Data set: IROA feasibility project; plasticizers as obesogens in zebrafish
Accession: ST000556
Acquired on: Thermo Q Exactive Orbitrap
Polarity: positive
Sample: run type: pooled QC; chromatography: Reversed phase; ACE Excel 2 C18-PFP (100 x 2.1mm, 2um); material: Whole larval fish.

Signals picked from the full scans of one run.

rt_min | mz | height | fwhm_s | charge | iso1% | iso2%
1.30 | 111.039 | 1.3e5 | 58 | - | - | -
1.30 | 100.529 | 3.7e4 | 47 | - | - | -
1.30 | 211.002 | 5.7e4 | 63 | - | - | -
1.31 | 119.001 | 7.3e4 | 62 | - | - | -
1.32 | 90.977 | 1.0e5 | 14 | - | - | -
1.32 | 162.076 | 7.3e4 | 3 | - | - | -
1.35 | 150.014 | 1.5e5 | 64 | - | - | -
1.36 | 122.019 | 2.6e5 | 64 | - | - | -
1.37 | 90.548 | 4.3e4 | 36 | - | - | -
1.37 | 101.034 | 3.6e4 | 37 | - | - | -
1.38 | 172.040 | 1.1e5 | 3 | - | - | -
1.38 | 141.978 | 1.0e5 | 65 | - | - | -
1.38 | 141.072 | 3.8e4 | 40 | - | - | -
1.38 | 137.987 | 1.0e5 | 65 | - | - | -
1.38 | 90.503 | 4.4e4 | 29 | - | - | -
1.39 | 81.014 | 6.1e4 | 43 | - | - | -
1.40 | 90.550 | 4.1e4 | 6 | - | - | -
1.42 | 156.042 | 3.0e5 | 49 | - | - | -
1.45 | 107.070 | 4.8e4 | 3 | - | - | -
1.45 | 124.097 | 4.3e4 | 3 | - | - | -
1.45 | 82.537 | 1.3e5 | 3 | - | - | -
1.51 | 82.537 | 1.3e5 | 8 | - | - | -
1.51 | 90.503 | 4.0e4 | 19 | - | - | -
1.53 | 100.033 | 3.2e5 | 65 | - | - | -
1.56 | 106.539 | 3.8e4 | 58 | - | - | -
1.57 | 157.973 | 9.3e4 | 64 | - | - | -
1.60 | 88.521 | 5.6e4 | 64 | - | - | -
1.60 | 163.965 | 3.7e4 | 63 | - | - | -
1.61 | 101.527 | 1.4e5 | 64 | - | - | -
1.61 | 200.972 | 4.7e4 | 65 | - | - | -
1.62 | 161.969 | 8.0e4 | 64 | - | - | -
1.63 | 90.977 | 1.1e5 | 25 | - | - | -
1.63 | 167.977 | 8.9e4 | 64 | - | - | -
1.67 | 138.986 | 8.1e4 | 64 | - | - | -
1.67 | 126.027 | 4.4e4 | 23 | - | - | -
1.69 | 82.537 | 1.1e5 | 2 | - | - | -
1.69 | 146.029 | 5.1e4 | 57 | - | - | -
1.70 | 393.045 | 9.3e4 | 4 | 1 | 14 | -
1.73 | 83.022 | 3.5e5 | 50 | - | - | -
1.74 | 82.537 | 1.1e5 | 3 | - | - | -
1.74 | 190.002 | 3.6e4 | 51 | - | - | -
1.74 | 130.017 | 6.4e4 | 64 | - | - | -
1.74 | 90.504 | 4.0e4 | 10 | - | - | -
1.75 | 116.966 | 9.2e4 | 64 | - | - | -
1.75 | 120.981 | 7.2e4 | 28 | - | - | -
1.75 | 140.982 | 5.9e4 | 64 | - | - | -
1.75 | 189.019 | 1.1e5 | 3 | - | - | -
1.75 | 167.037 | 8.2e4 | 3 | - | - | -
1.75 | 147.989 | 3.6e4 | 65 | - | - | -
1.76 | 130.050 | 2.9e5 | 3 | 1 | 6 | -
1.76 | 102.970 | 2.8e5 | 62 | - | - | -
1.76 | 226.951 | 3.6e4 | 62 | - | - | -
1.77 | 99.003 | 4.8e4 | 29 | - | - | -
1.79 | 121.072 | 1.2e5 | 26 | - | - | -
1.79 | 260.106 | 8.8e4 | 3 | - | - | -
1.79 | 187.489 | 3.8e4 | 1 | - | - | -
1.79 | 238.967 | 5.6e4 | 2 | - | - | -
1.80 | 230.980 | 9.3e4 | 2 | - | - | -
1.80 | 173.988 | 7.2e4 | 2 | - | - | -
1.80 | 103.061 | 4.0e4 | 17 | - | - | -
1.80 | 248.992 | 1.7e5 | 8 | - | - | -
1.80 | 272.008 | 9.9e4 | 3 | - | - | -
1.80 | 326.994 | 7.6e4 | 2 | - | - | -
1.80 | 144.493 | 5.4e4 | 2 | - | - | -
1.80 | 289.981 | 4.3e4 | 2 | - | - | -
1.80 | 292.958 | 5.4e4 | 2 | - | - | -
1.80 | 115.007 | 4.5e4 | 2 | - | - | -
1.80 | 637.015 | 3.8e4 | 2 | - | - | -
1.81 | 196.992 | 5.7e4 | 2 | - | - | -
1.81 | 92.991 | 4.0e4 | 2 | - | - | -
1.81 | 285.984 | 3.4e4 | 2 | - | - | -
1.81 | 137.524 | 1.2e5 | 7 | - | - | -
1.81 | 187.986 | 1.1e5 | 65 | - | - | -
1.81 | 166.527 | 1.0e5 | 6 | - | - | -
1.81 | 127.502 | 5.4e4 | 2 | - | - | -
1.81 | 218.996 | 4.5e4 | 1 | - | - | -
1.81 | 163.523 | 3.6e4 | 1 | - | - | -
1.81 | 203.002 | 1.2e5 | 2 | - | - | -
1.81 | 153.499 | 8.9e4 | 4 | - | - | -
1.81 | 139.517 | 8.8e4 | 2 | - | - | -
1.81 | 415.039 | 6.5e4 | 4 | - | - | -
1.81 | 165.007 | 5.2e4 | 2 | - | - | -
1.82 | 220.495 | 9.5e4 | 5 | - | - | -
1.82 | 290.981 | 7.6e4 | 7 | - | - | -
1.82 | 214.515 | 6.2e4 | 4 | - | - | -
1.82 | 146.515 | 1.2e5 | 7 | - | - | -
1.82 | 88.076 | 1.1e5 | 26 | - | - | -
1.82 | 285.018 | 1.0e5 | 4 | - | - | -
1.82 | 104.070 | 9.8e4 | 7 | - | - | -
1.82 | 519.021 | 8.4e4 | 2 | - | - | -
1.82 | 261.009 | 6.6e4 | 7 | - | - | -
1.82 | 118.091 | 3.8e4 | 4 | - | - | -
1.83 | 429.025 | 1.7e5 | 5 | - | - | -
1.83 | 237.010 | 1.6e5 | 4 | - | - | -
1.83 | 404.034 | 1.5e5 | 2 | - | - | -
1.83 | 119.090 | 1.4e5 | 9 | - | - | -
1.83 | 443.991 | 1.2e5 | 3 | - | - | -
1.83 | 393.981 | 7.2e4 | 3 | - | - | -
1.83 | 187.126 | 7.1e4 | 2 | - | - | -
1.83 | 154.050 | 5.9e4 | 3 | - | - | -
1.83 | 132.017 | 3.5e4 | 3 | - | - | -
1.83 | 115.003 | 1.9e5 | 3 | - | - | -
1.83 | 232.988 | 9.6e4 | 4 | - | - | -
1.83 | 423.507 | 9.6e4 | 1 | - | - | -
1.83 | 135.096 | 6.4e4 | 1 | - | - | -
1.83 | 105.018 | 5.8e4 | 1 | - | - | -
1.83 | 214.003 | 2.6e5 | 5 | - | - | -
1.83 | 252.070 | 1.9e5 | 3 | - | - | -
1.83 | 445.001 | 1.4e5 | 4 | - | - | -
1.83 | 167.997 | 1.3e5 | 7 | - | - | -
1.83 | 426.018 | 1.2e5 | 5 | - | - | -
1.83 | 313.027 | 9.1e4 | 3 | - | - | -
1.83 | 151.042 | 8.3e4 | 3 | - | - | -
1.83 | 84.020 | 6.7e4 | 2 | - | - | -
1.83 | 617.040 | 6.4e4 | 1 | - | - | -
1.83 | 436.984 | 5.7e4 | 2 | - | - | -
1.84 | 428.978 | 3.0e5 | 4 | - | - | -
1.84 | 282.082 | 2.0e5 | 2 | - | - | -
1.84 | 133.032 | 1.8e5 | 4 | - | - | -
1.84 | 141.007 | 1.3e5 | 3 | - | - | -
1.84 | 165.039 | 1.1e5 | 4 | - | - | -
1.84 | 114.066 | 7.6e4 | 3 | - | - | -
1.84 | 133.512 | 7.0e4 | 2 | - | - | -
1.84 | 230.097 | 6.7e4 | 4 | - | - | -
1.84 | 520.985 | 6.0e4 | 2 | - | - | -
1.84 | 90.018 | 5.6e4 | 3 | - | - | -
1.84 | 404.536 | 3.5e4 | 2 | - | - | -
1.84 | 149.032 | 3.5e5 | 4 | - | - | -
1.84 | 223.039 | 1.2e5 | 4 | - | - | -
1.84 | 102.034 | 1.1e5 | 2 | - | - | -
1.84 | 115.502 | 7.1e4 | 4 | - | - | -
1.84 | 136.039 | 6.2e4 | 2 | - | - | -
1.84 | 220.032 | 2.1e5 | 3 | - | - | -
1.84 | 164.055 | 9.8e4 | 4 | - | - | -
1.84 | 310.530 | 8.4e4 | 2 | - | - | -
1.84 | 180.040 | 6.9e4 | 2 | - | - | -
1.84 | 225.080 | 5.8e4 | 3 | - | - | -
1.85 | 204.019 | 3.3e5 | 5 | 2 | 31 | -
1.85 | 314.040 | 3.2e5 | 3 | - | - | -
1.85 | 312.032 | 2.4e5 | 3 | - | - | -
1.85 | 291.009 | 1.7e5 | 4 | - | - | -
1.85 | 137.009 | 1.3e5 | 3 | - | - | -
1.85 | 72.007 | 1.3e5 | 3 | - | - | -
1.85 | 223.003 | 1.2e5 | 3 | - | - | -
1.85 | 616.038 | 1.1e5 | 4 | - | - | -
1.85 | 231.994 | 1.0e5 | 4 | - | - | -
1.85 | 218.085 | 8.3e4 | 2 | - | - | -
1.85 | 213.511 | 8.1e4 | 2 | - | - | -
1.85 | 207.028 | 7.9e4 | 3 | - | - | -
1.85 | 189.507 | 7.9e4 | 3 | - | - | -
1.85 | 430.490 | 6.9e4 | 2 | - | - | -
1.85 | 232.076 | 6.4e4 | 3 | - | - | -
1.85 | 215.519 | 2.3e5 | 4 | - | - | -
1.85 | 291.951 | 1.4e5 | 7 | - | - | -
1.85 | 621.052 | 1.3e5 | 4 | - | - | -
1.85 | 218.026 | 1.3e5 | 4 | - | - | -
1.85 | 262.996 | 1.1e5 | 3 | - | - | -
1.85 | 139.517 | 1.0e5 | 4 | - | - | -
1.85 | 430.993 | 9.9e4 | 4 | 2 | 48 | -
1.85 | 84.064 | 8.2e4 | 5 | - | - | -
1.85 | 123.011 | 7.9e4 | 4 | - | - | -
1.85 | 429.980 | 5.4e4 | 3 | - | - | -
1.85 | 205.018 | 5.4e4 | 4 | - | - | -
1.85 | 434.004 | 4.2e4 | 1 | - | - | -
1.86 | 113.505 | 1.7e5 | 6 | - | - | -
1.86 | 117.018 | 1.0e5 | 3 | - | - | -
1.86 | 228.982 | 5.9e4 | 7 | - | - | -
1.86 | 144.981 | 5.0e4 | 4 | - | - | -
1.86 | 434.998 | 4.5e4 | 4 | - | - | -
1.86 | 236.998 | 1.8e5 | 8 | - | - | -
1.86 | 124.999 | 1.6e5 | 7 | - | - | -
1.86 | 156.515 | 1.4e5 | 6 | - | - | -
1.86 | 147.509 | 1.4e5 | 8 | - | - | -
1.86 | 212.086 | 3.9e4 | 1 | - | - | -
1.86 | 254.069 | 3.8e4 | 3 | - | - | -
1.86 | 124.508 | 2.0e5 | 7 | - | - | -
1.86 | 242.982 | 1.9e5 | 7 | - | - | -
1.86 | 169.036 | 9.8e4 | 3 | - | - | -
1.86 | 115.994 | 9.4e4 | 3 | - | - | -
1.86 | 191.002 | 8.8e4 | 3 | - | - | -
1.86 | 140.986 | 8.5e4 | 3 | - | - | -
1.86 | 186.007 | 5.4e4 | 3 | - | - | -
1.86 | 272.972 | 5.3e4 | 5 | - | - | -
1.86 | 334.981 | 4.1e4 | 4 | - | - | -
1.86 | 214.506 | 3.9e4 | 1 | - | - | -
1.86 | 205.002 | 3.8e4 | 2 | - | - | -
1.86 | 256.030 | 3.8e4 | 2 | - | - | -
1.86 | 120.055 | 3.6e4 | 2 | - | - | -
1.87 | 180.000 | 1.2e5 | 3 | - | - | -
1.87 | 160.031 | 1.2e5 | 4 | - | - | -
1.87 | 192.015 | 6.7e4 | 3 | - | - | -
1.87 | 191.513 | 6.6e4 | 3 | - | - | -
1.87 | 79.520 | 6.5e4 | 1 | - | - | -
1.87 | 288.983 | 6.3e4 | 3 | - | - | -
1.87 | 289.981 | 4.5e4 | 3 | - | - | -
1.87 | 142.960 | 3.8e4 | 4 | - | - | -
1.87 | 186.991 | 3.6e4 | 2 | - | - | -
1.87 | 169.011 | 1.3e5 | 6 | - | - | -
1.87 | 143.010 | 1.5e5 | 7 | - | - | -
1.87 | 125.018 | 9.2e4 | 4 | - | - | -
